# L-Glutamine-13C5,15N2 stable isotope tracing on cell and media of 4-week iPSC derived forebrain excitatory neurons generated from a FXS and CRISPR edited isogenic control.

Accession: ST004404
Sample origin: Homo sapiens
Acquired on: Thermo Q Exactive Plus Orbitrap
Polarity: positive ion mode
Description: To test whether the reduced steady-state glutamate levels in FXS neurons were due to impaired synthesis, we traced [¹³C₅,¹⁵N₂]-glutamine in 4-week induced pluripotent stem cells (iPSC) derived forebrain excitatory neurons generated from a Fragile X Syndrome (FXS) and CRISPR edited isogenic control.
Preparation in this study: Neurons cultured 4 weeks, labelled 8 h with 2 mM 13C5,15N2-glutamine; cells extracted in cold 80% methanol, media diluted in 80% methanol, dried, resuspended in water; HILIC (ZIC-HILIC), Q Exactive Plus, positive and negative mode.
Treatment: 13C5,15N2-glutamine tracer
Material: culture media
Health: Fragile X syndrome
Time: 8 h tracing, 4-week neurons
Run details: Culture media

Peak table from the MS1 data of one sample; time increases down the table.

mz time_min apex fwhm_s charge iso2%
144.982 15.74 1.0e6 78 1 42
301.147 15.74 7.4e4 184 - -
76.040 15.74 6.6e4 39 - -
238.180 15.74 6.4e4 119 - -
173.117 15.74 6.3e4 41 - -
183.113 15.74 5.3e4 59 - -
163.033 15.74 5.1e4 17 - -
165.071 15.74 4.1e4 25 - -
417.377 15.77 1.3e5 172 - -
453.343 15.77 8.0e4 46 - -
186.149 15.77 6.1e4 138 - -
200.165 15.77 5.6e4 25 - -
148.116 15.77 5.0e4 16 - -
150.066 15.77 5.0e4 17 - -
398.265 15.79 6.9e4 38 - -
383.217 15.79 5.2e4 40 - -
212.105 15.79 4.7e4 29 - -
185.184 15.79 3.9e4 12 - -
280.162 15.82 8.5e4 88 - -
141.091 15.82 4.8e4 13 - -
241.216 15.82 4.0e4 10 - -
365.207 15.82 3.9e4 10 - -
182.024 15.84 6.3e4 117 - -
186.961 15.84 5.2e4 7 - -
71.069 15.84 4.7e4 10 - -
164.070 15.84 3.8e4 19 - -
296.926 15.86 8.1e4 42 - -
205.086 15.86 6.8e4 178 - -
219.983 15.86 5.8e4 51 - -
182.081 15.86 5.3e4 62 - -
198.128 15.86 5.2e4 12 - -
244.903 15.89 7.7e4 43 - -
197.017 15.89 7.2e4 162 - -
133.086 15.89 5.9e4 45 - -
186.944 15.91 2.8e5 46 - -
100.040 15.91 1.0e5 94 - -
74.100 15.91 8.6e4 9 - -
279.101 15.91 7.1e4 110 - -
226.180 15.91 5.8e4 61 - -
135.081 15.91 5.4e4 13 - -
142.061 15.91 4.8e4 35 - -
121.101 15.91 4.2e4 14 - -
164.107 15.94 5.5e4 41 - -
203.956 15.94 5.5e4 19 - -
112.040 15.94 4.5e4 41 - -
155.093 15.94 3.9e4 7 - -
155.107 15.96 7.7e4 252 - -
136.950 15.96 7.6e4 166 - -
195.138 15.96 5.9e4 179 - -
166.123 15.96 5.9e4 207 - -
202.886 15.96 4.6e4 19 - -
120.973 15.98 1.5e5 166 - -
268.893 15.98 7.1e4 29 - -
201.160 15.98 6.6e4 252 - -
105.034 15.98 6.2e4 174 - -
162.929 15.98 5.9e4 39 - -
185.165 15.98 5.7e4 59 - -
192.138 15.98 5.7e4 61 - -
139.098 15.98 5.4e4 48 - -
221.017 15.98 5.2e4 20 - -
150.066 15.98 5.1e4 17 - -
193.123 15.98 4.9e4 56 - -
132.150 15.98 4.7e4 14 - -
326.280 15.98 4.6e4 17 - -
133.097 16.01 1.4e5 109 - -
116.082 16.01 6.2e4 33 - -
133.076 16.01 5.7e4 71 - -
160.965 16.01 5.2e4 23 - -
182.118 16.01 5.1e4 23 - -
212.033 16.01 4.7e4 17 - -
188.092 16.01 4.6e4 14 - -
107.086 16.01 4.5e4 25 - -
200.201 16.01 4.3e4 38 - -
166.046 16.03 1.4e5 191 - -
239.149 16.03 1.2e5 187 - -
190.050 16.03 1.1e5 179 - -
241.184 16.03 8.6e4 130 - -
297.960 16.03 7.2e4 158 - -
197.092 16.03 4.2e4 10 - -
105.070 16.03 4.1e4 30 - -
124.076 16.06 1.1e5 193 - -
178.086 16.06 7.7e4 106 - -
150.103 16.06 6.4e4 36 - -
133.101 16.06 6.1e4 59 - -
84.064 16.06 5.4e4 23 - -
215.158 16.06 5.2e4 29 - -
244.191 16.06 5.2e4 20 - -
188.942 16.06 4.9e4 27 - -
139.075 16.06 4.5e4 12 - -
213.094 16.06 4.3e4 20 - -
164.930 16.08 5.2e5 197 - -
101.060 16.08 8.9e4 276 - -
188.128 16.08 7.7e4 54 - -
181.097 16.08 7.0e4 245 - -
400.244 16.08 6.1e4 235 - -
216.123 16.08 6.0e4 25 - -
214.253 16.08 4.7e4 20 - -
222.149 16.08 4.0e4 13 - -
89.060 16.10 8.1e4 181 - -
167.154 16.10 6.3e4 88 - -
181.122 16.10 5.5e4 42 - -
186.149 16.10 4.8e4 22 - -
264.889 16.10 4.6e4 7 - -
155.154 16.13 1.1e5 262 - -
180.102 16.13 8.5e4 175 - -
160.116 16.13 4.6e4 43 - -
203.184 16.13 4.3e4 22 - -
208.170 16.15 6.9e4 168 - -
173.165 16.15 6.3e4 184 - -
398.873 16.15 6.1e4 25 - -
170.093 16.15 6.1e4 19 - -
209.154 16.15 5.7e4 155 - -
135.117 16.15 5.6e4 9 - -
121.076 16.15 4.1e4 13 - -
186.912 16.18 2.6e5 30 - -
202.922 16.18 1.4e5 32 - -
187.144 16.18 5.5e4 46 - -
107.071 16.18 5.2e4 43 - -
242.878 16.18 4.1e4 13 - -
211.169 16.18 4.0e4 14 - -
136.112 16.18 3.9e4 17 - -
146.926 16.18 3.8e4 19 - -
226.936 16.20 2.2e5 32 - -
250.892 16.20 9.2e4 32 - -
72.079 16.20 7.5e4 29 - -
119.040 16.20 6.9e4 71 - -
308.885 16.20 6.7e4 26 - -
117.091 16.20 5.7e4 74 - -
142.098 16.20 5.5e4 58 - -
135.081 16.20 5.2e4 19 - -
106.051 16.20 5.0e4 64 - -
114.105 16.20 4.5e4 26 - -
200.165 16.20 3.7e4 9 - -
226.904 16.22 2.4e5 30 - -
74.095 16.22 1.0e5 25 - -
239.128 16.22 9.7e4 179 - -
358.880 16.22 8.1e4 19 - -
218.949 16.22 6.5e4 26 - -
173.092 16.22 6.1e4 187 - -
186.124 16.22 5.9e4 61 - -
332.901 16.22 5.6e4 7 - -
184.920 16.22 5.1e4 26 - -
200.237 16.22 4.7e4 19 - -
76.040 16.22 4.4e4 14 - -
229.236 16.22 3.7e4 14 - -
266.897 16.25 1.6e5 14 - -
332.869 16.25 7.2e4 16 - -
212.212 16.25 6.6e4 120 - -
464.844 16.25 6.4e4 7 - -
314.269 16.25 5.8e4 206 - -
75.064 16.25 4.5e4 13 - -
132.150 16.25 4.0e4 12 - -
72.083 16.27 1.5e5 10 - -
170.097 16.27 7.9e4 164 - -
126.103 16.27 5.7e4 213 - -
178.098 16.27 4.5e4 13 - -
286.238 16.30 7.9e4 179 - -
141.091 16.30 4.8e4 25 - -
313.175 16.30 4.0e4 7 - -
97.065 16.32 5.8e4 133 - -
74.099 16.35 9.7e4 12 - -
145.170 16.35 5.4e4 33 - -
108.056 16.37 6.6e4 38 - -
120.102 16.37 5.5e4 26 - -
